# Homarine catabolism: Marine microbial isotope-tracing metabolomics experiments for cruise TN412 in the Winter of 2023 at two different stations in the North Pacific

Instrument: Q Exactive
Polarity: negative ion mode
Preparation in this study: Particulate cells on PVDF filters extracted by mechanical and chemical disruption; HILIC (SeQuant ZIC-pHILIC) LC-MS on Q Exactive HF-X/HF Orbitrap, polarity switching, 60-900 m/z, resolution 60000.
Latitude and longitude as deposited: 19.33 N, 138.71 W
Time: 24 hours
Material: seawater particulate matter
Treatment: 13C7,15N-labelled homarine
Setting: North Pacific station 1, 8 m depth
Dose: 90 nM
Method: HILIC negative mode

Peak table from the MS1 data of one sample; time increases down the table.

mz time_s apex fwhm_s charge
150.067 1182 6.2e4 10 -
107.024 1182 6.0e4 16 -
82.040 1182 5.2e4 15 -
131.035 1182 4.7e4 12 -
121.040 1182 3.6e4 9 -
99.019 1182 3.4e4 14 -
111.055 1182 3.4e4 8 -
107.043 1182 3.3e4 17 -
94.029 1182 3.2e4 12 -
212.018 1184 4.4e4 136 -
276.901 1184 3.9e4 47 -
122.035 1186 6.9e4 8 -
61.027 1186 5.3e4 8 -
123.055 1186 4.7e4 28 -
133.051 1186 4.6e4 25 -
318.858 1187 1.9e5 12 -
250.948 1187 1.2e5 95 -
340.840 1187 6.3e4 14 -
190.918 1187 2.6e4 6 -
180.958 1188 3.7e4 58 -
143.071 1190 4.1e4 42 -
215.010 1190 2.3e4 9 -
254.919 1192 9.1e4 102 -
300.905 1192 3.7e4 24 -
144.975 1192 3.3e4 29 -
228.069 1192 2.7e4 6 -
204.913 1192 2.5e4 4 -
107.035 1193 1.9e5 4 -
68.013 1193 1.3e5 7 -
136.051 1193 8.1e4 8 -
122.035 1193 7.4e4 9 -
145.051 1193 7.4e4 4 -
163.062 1193 6.1e4 38 -
171.067 1193 4.7e4 6 -
93.008 1193 4.0e4 31 -
107.024 1193 4.0e4 5 -
90.009 1193 3.6e4 12 -
97.040 1193 2.7e4 9 -
94.029 1193 2.4e4 5 -
198.954 1194 3.4e4 17 -
212.015 1194 3.1e4 9 -
235.121 1194 3.0e4 6 -
131.035 1195 5.2e4 10 -
87.019 1195 4.0e4 16 -
157.011 1195 3.6e4 41 -
98.955 1195 2.9e4 14 -
147.067 1195 2.1e4 9 -
105.045 1197 6.0e4 11 -
96.976 1197 2.2e4 11 -
314.886 1200 3.0e4 17 -
196.931 1200 2.4e4 10 -
214.082 1201 9.7e4 11 -
228.932 1201 5.0e4 23 -
204.913 1201 2.3e4 9 -
148.112 1202 3.5e4 31 -
292.917 1202 2.4e4 27 -
262.908 1203 5.4e4 6 -
169.098 1203 4.4e4 42 -
228.940 1203 3.4e4 18 -
123.055 1204 3.0e4 9 -
228.070 1206 3.1e4 6 -
114.019 1206 2.7e4 22 -
88.987 1207 3.1e4 5 -
82.040 1207 2.5e4 5 -
152.983 1208 3.5e4 44 -
256.891 1208 3.2e4 35 -
61.004 1209 6.4e4 10 -
138.940 1209 2.6e4 7 -
90.009 1210 4.7e4 17 -
115.920 1210 4.5e4 27 -
118.040 1210 3.9e4 8 -
120.056 1210 3.8e4 8 -
163.062 1210 3.4e4 7 -
280.861 1210 2.7e4 7 -
61.036 1211 8.1e4 9 -
91.039 1212 2.7e4 11 -
61.027 1213 5.8e4 27 -
198.966 1213 2.9e4 9 -
114.935 1213 2.4e4 7 -
199.170 1215 3.3e4 31 -
211.278 1215 2.4e4 6 -
123.901 1217 2.9e4 14 -
214.082 1218 1.1e5 14 -
122.035 1219 2.9e4 12 -
226.984 1219 2.6e4 17 -
82.029 1220 3.7e4 23 -
134.035 1220 3.3e4 14 -
116.959 1220 2.7e4 25 -
215.010 1220 2.3e4 9 -
61.017 1222 8.1e4 22 -
114.019 1222 2.4e4 10 -
118.040 1223 2.7e4 9 -
152.917 1223 2.2e4 9 -
123.699 1223 2.2e4 9 -
96.976 1223 2.1e4 7 -
138.940 1223 2.1e4 14 -
148.961 1224 2.1e4 12 -
137.035 1224 1.9e4 14 -
165.019 1225 2.2e4 10 -
256.236 1229 4.1e4 45 -
95.979 1229 3.4e4 19 -
160.935 1229 2.6e4 12 -
260.874 1229 2.5e4 6 -
208.953 1229 2.0e4 8 -
61.036 1231 6.2e4 8 -
220.936 1231 2.5e4 15 -
96.996 1231 2.3e4 9 -
61.027 1232 5.8e4 17 -
114.935 1232 2.1e4 13 -
61.002 1233 2.3e5 5 -
300.905 1233 3.2e4 6 -
61.005 1234 4.4e4 16 -
337.906 1234 3.7e4 64 -
152.983 1234 3.2e4 16 -
96.969 1234 1.5e5 56 -
139.937 1234 5.9e4 41 -
98.966 1234 4.6e4 10 -
220.949 1234 3.6e4 19 -
123.700 1234 3.5e4 7 -
212.876 1234 3.1e4 28 -
172.970 1236 1.8e5 254 -
117.018 1236 4.3e4 71 -
199.170 1236 4.0e4 88 -
283.629 1236 3.4e4 76 -
210.059 1237 8.3e4 25 -
211.278 1237 3.1e4 21 -
116.959 1237 2.6e4 7 -
61.027 1238 6.3e4 15 -
214.080 1240 1.4e5 134 -
228.070 1240 4.3e4 32 -
112.998 1240 2.8e4 9 -
146.035 1241 2.1e4 9 -
80.011 1242 5.0e4 20 -
67.029 1242 4.0e4 8 -
115.920 1243 3.4e4 10 -
115.003 1244 2.8e4 7 -
234.957 1244 2.8e4 8 -
227.057 1244 2.5e4 8 -
87.044 1246 2.2e5 276 -
61.002 1246 1.3e5 7 -
61.036 1246 6.6e4 22 -
103.039 1246 3.6e4 11 -
178.975 1246 2.4e4 10 -
113.023 1248 3.9e4 13 -
72.008 1248 3.7e4 11 -
262.908 1248 3.7e4 10 -
169.098 1249 4.2e4 20 -
82.960 1249 2.6e4 4 -
61.027 1250 7.4e4 16 -
129.055 1250 5.3e4 21 -
228.940 1250 3.9e4 28 -
112.998 1251 2.8e4 12 -
148.051 1252 2.0e5 10 -
159.067 1252 9.8e4 10 -
107.043 1252 9.7e4 10 -
133.051 1252 9.4e4 11 -
99.019 1252 7.8e4 15 -
111.055 1252 6.7e4 18 -
111.936 1252 3.9e4 32 -
173.083 1252 3.7e4 8 -
146.024 1252 3.7e4 64 -
164.983 1252 3.4e4 11 -
144.975 1252 2.7e4 7 -
122.035 1253 1.9e5 10 -
95.024 1253 1.2e5 10 -
108.019 1253 9.4e4 7 -
80.011 1253 4.6e4 10 -
135.055 1253 4.3e4 8 -
116.024 1253 3.9e4 10 -
226.983 1253 3.2e4 31 -
191.057 1253 2.9e4 8 -
123.055 1253 1.4e5 10 -
81.045 1253 1.3e5 17 -
66.008 1253 1.0e5 10 -
67.029 1253 5.8e4 8 -
111.019 1253 5.6e4 14 -
94.029 1253 5.4e4 15 -
114.019 1253 5.1e4 28 -
113.035 1253 4.8e4 18 -
98.035 1253 3.5e4 9 -
100.003 1253 2.9e4 13 -
82.029 1254 2.3e5 10 -
136.051 1254 2.0e5 10 -
86.024 1254 1.6e5 13 -
107.024 1254 1.5e5 10 -
101.023 1254 1.2e5 35 -
82.040 1254 1.2e5 10 -
65.997 1254 1.1e5 21 -
98.024 1254 1.1e5 27 -
175.062 1254 1.0e5 10 -
125.035 1254 9.4e4 10 -
147.067 1254 8.1e4 10 -
74.024 1254 7.7e4 17 -
137.035 1254 7.0e4 15 -
150.030 1254 5.7e4 15 -
61.026 1254 5.4e4 10 -
89.013 1254 5.3e4 10 -
140.046 1254 5.1e4 14 -
71.013 1254 4.9e4 42 -
96.056 1254 4.5e4 14 -
138.030 1254 4.0e4 7 -
108.056 1254 3.7e4 9 -
87.019 1254 3.7e4 39 -
110.024 1254 3.3e4 7 -
109.941 1255 9.3e4 23 -
138.066 1255 8.0e4 20 -
102.055 1255 4.6e4 38 -
84.019 1255 4.0e4 7 -
152.983 1255 3.4e4 29 -
158.934 1255 2.9e4 12 -
115.920 1256 4.1e4 9 -
157.011 1256 3.6e4 28 -
235.121 1256 2.7e4 11 -
99.044 1256 2.3e4 8 -
284.268 1256 2.2e4 9 -
105.045 1257 2.1e5 14 -
134.035 1257 1.9e5 10 -
121.051 1257 1.9e5 10 -
163.062 1257 1.8e5 10 -
150.066 1257 1.8e5 10 -
118.040 1257 1.7e5 10 -
154.959 1257 1.7e5 257 -
131.035 1257 1.7e5 10 -
130.040 1257 1.5e5 11 -
171.067 1257 1.4e5 9 -
157.051 1257 1.3e5 11 -
124.051 1257 1.3e5 10 -
110.035 1257 1.3e5 10 -
93.008 1257 1.1e5 10 -
121.040 1257 1.1e5 10 -
90.009 1257 1.0e5 10 -
97.040 1257 1.0e5 10 -
149.046 1257 8.5e4 9 -
162.067 1257 8.4e4 10 -
119.024 1257 8.3e4 10 -
186.078 1257 7.7e4 13 -
189.078 1257 7.5e4 16 -
161.046 1257 7.0e4 13 -
177.078 1257 6.9e4 13 -
187.062 1257 6.4e4 4 -
96.008 1257 6.3e4 21 -
144.056 1257 6.0e4 13 -
133.040 1257 5.6e4 14 -
123.019 1257 5.6e4 12 -
80.916 1257 5.6e4 13 -
198.078 1257 5.3e4 8 -
152.046 1257 4.8e4 18 -
172.062 1257 4.6e4 13 -
164.046 1257 4.6e4 13 -
139.050 1257 4.5e4 8 -
165.040 1257 4.1e4 12 -
166.062 1257 3.9e4 11 -
100.039 1257 3.8e4 24 -
78.918 1257 3.7e4 30 -
148.112 1257 3.6e4 40 -
127.050 1257 3.4e4 11 -
156.948 1257 2.9e4 10 -
61.009 1258 4.2e4 34 -
143.071 1258 3.6e4 50 -
220.949 1258 3.3e4 7 -
136.948 1259 4.4e4 109 -
211.279 1259 2.4e4 15 -
200.911 1260 3.7e4 13 -
123.698 1262 2.3e4 11 -
61.027 1263 6.5e4 23 -
224.930 1263 2.8e4 22 -
118.941 1264 5.5e4 47 -
256.891 1264 2.9e4 11 -
61.017 1265 8.6e4 14 -
164.983 1265 6.1e4 17 -
134.894 1265 3.7e4 25 -
178.975 1265 2.9e4 13 -
103.998 1265 2.5e4 9 -
184.938 1266 1.7e5 129 -
186.933 1266 9.6e4 55 -
228.932 1266 3.7e4 13 -
117.928 1267 1.1e5 23 -
143.915 1267 3.7e4 25 -
118.040 1267 2.8e4 9 -
276.945 1267 2.7e4 11 -
107.035 1268 1.0e5 6 -
92.024 1268 6.6e4 8 -
82.029 1268 4.1e4 8 -
82.040 1268 3.9e4 11 -
81.045 1268 2.7e4 11 -
204.913 1268 2.3e4 5 -
134.035 1268 2.2e4 9 -
80.011 1269 3.5e4 10 -
144.975 1270 3.0e4 7 -
226.984 1271 2.2e4 9 -
96.008 1272 3.0e4 12 -
115.003 1272 2.2e4 6 -
198.954 1273 5.7e4 17 -
212.876 1273 2.5e4 11 -
220.936 1274 2.7e4 33 -
114.935 1276 2.8e4 15 -
163.987 1276 2.4e4 11 -
87.019 1276 2.3e4 16 -
200.911 1278 2.9e4 22 -
61.001 1281 1.6e5 9 -
78.918 1281 2.2e4 12 -
234.945 1281 2.2e4 9 -
194.906 1282 3.2e4 18 -
220.948 1283 3.2e4 9 -
300.905 1283 3.0e4 13 -
337.906 1285 3.1e4 51 -
228.932 1285 2.9e4 11 -
151.039 1285 2.1e4 18 -
68.013 1286 3.4e4 8 -
61.027 1287 5.4e4 29 -
328.925 1287 3.1e4 11 -
204.913 1287 2.0e4 9 -
115.920 1289 2.9e4 45 -
103.998 1289 2.8e4 21 -
114.935 1289 2.7e4 9 -
117.928 1290 1.0e5 146 -
61.009 1290 3.4e4 9 -
228.940 1292 2.7e4 9 -
87.044 1293 1.4e5 14 -
61.009 1293 4.6e4 11 -
80.011 1293 3.4e4 20 -
228.070 1293 2.8e4 6 -
157.011 1294 3.2e4 28 -
95.979 1296 3.4e4 49 -
198.966 1297 4.3e4 85 -
78.958 1297 3.2e4 28 -
152.983 1297 3.2e4 36 -
226.983 1297 2.7e4 34 -
61.005 1298 5.7e4 30 -
220.949 1298 3.5e4 19 -
144.975 1299 2.8e4 13 -
120.056 1300 3.5e4 9 -
123.702 1302 2.0e4 9 -
80.011 1303 2.5e4 9 -
61.002 1304 2.2e5 13 -
208.953 1304 3.0e4 20 -
256.891 1304 2.9e4 16 -
61.027 1305 5.9e4 23 -
117.018 1305 3.2e4 8 -
200.911 1305 2.5e4 6 -
95.024 1307 6.0e4 17 -
111.055 1307 3.9e4 19 -
95.979 1307 2.6e4 12 -
122.035 1308 7.1e4 9 -
108.019 1308 4.6e4 17 -
228.940 1308 3.3e4 22 -
228.070 1308 3.0e4 7 -
224.930 1308 2.9e4 22 -
180.958 1309 3.4e4 37 -
212.876 1309 3.0e4 27 -
98.966 1310 2.7e4 41 -
160.935 1311 3.8e4 39 -
211.278 1311 3.5e4 20 -
300.905 1311 2.6e4 9 -
138.987 1311 2.0e4 8 -
283.630 1312 3.8e4 147 -
111.936 1312 3.7e4 32 -
143.071 1312 3.2e4 32 -
148.112 1312 3.0e4 46 -
200.911 1312 2.6e4 15 -
66.009 1313 5.5e4 22 -
97.040 1313 5.4e4 21 -
81.045 1314 7.3e4 11 -
82.040 1314 5.5e4 18 -
120.988 1314 3.5e4 99 -
99.019 1314 3.5e4 41 -
91.029 1315 2.0e5 14 -
68.013 1315 1.5e5 14 -
132.056 1315 1.5e5 13 -
136.051 1315 1.0e5 10 -
148.051 1315 9.2e4 14 -
131.035 1315 7.8e4 8 -
61.004 1315 5.2e4 14 -
146.024 1315 3.9e4 64 -
114.019 1315 3.5e4 54 -
69.008 1315 3.3e4 9 -
96.996 1315 2.9e4 30 -
135.055 1315 2.3e4 5 -
164.979 1315 2.1e4 6 -
92.024 1316 1.1e5 19 -
122.035 1316 1.0e5 9 -
163.062 1316 8.9e4 14 -
110.035 1316 7.2e4 27 -
134.035 1316 7.1e4 17 -
65.997 1316 7.1e4 15 -
107.024 1316 6.7e4 17 -
123.055 1316 6.3e4 9 -
150.066 1316 5.9e4 10 -
138.066 1316 5.3e4 9 -
171.067 1316 5.0e4 15 -
124.051 1316 5.0e4 16 -
93.008 1316 4.7e4 26 -
162.067 1316 4.4e4 9 -
159.067 1316 4.3e4 21 -
186.078 1316 3.5e4 8 -
149.046 1316 3.3e4 15 -
96.008 1316 3.3e4 28 -
220.936 1316 3.1e4 21 -
144.056 1316 2.6e4 8 -
228.932 1317 3.5e4 11 -
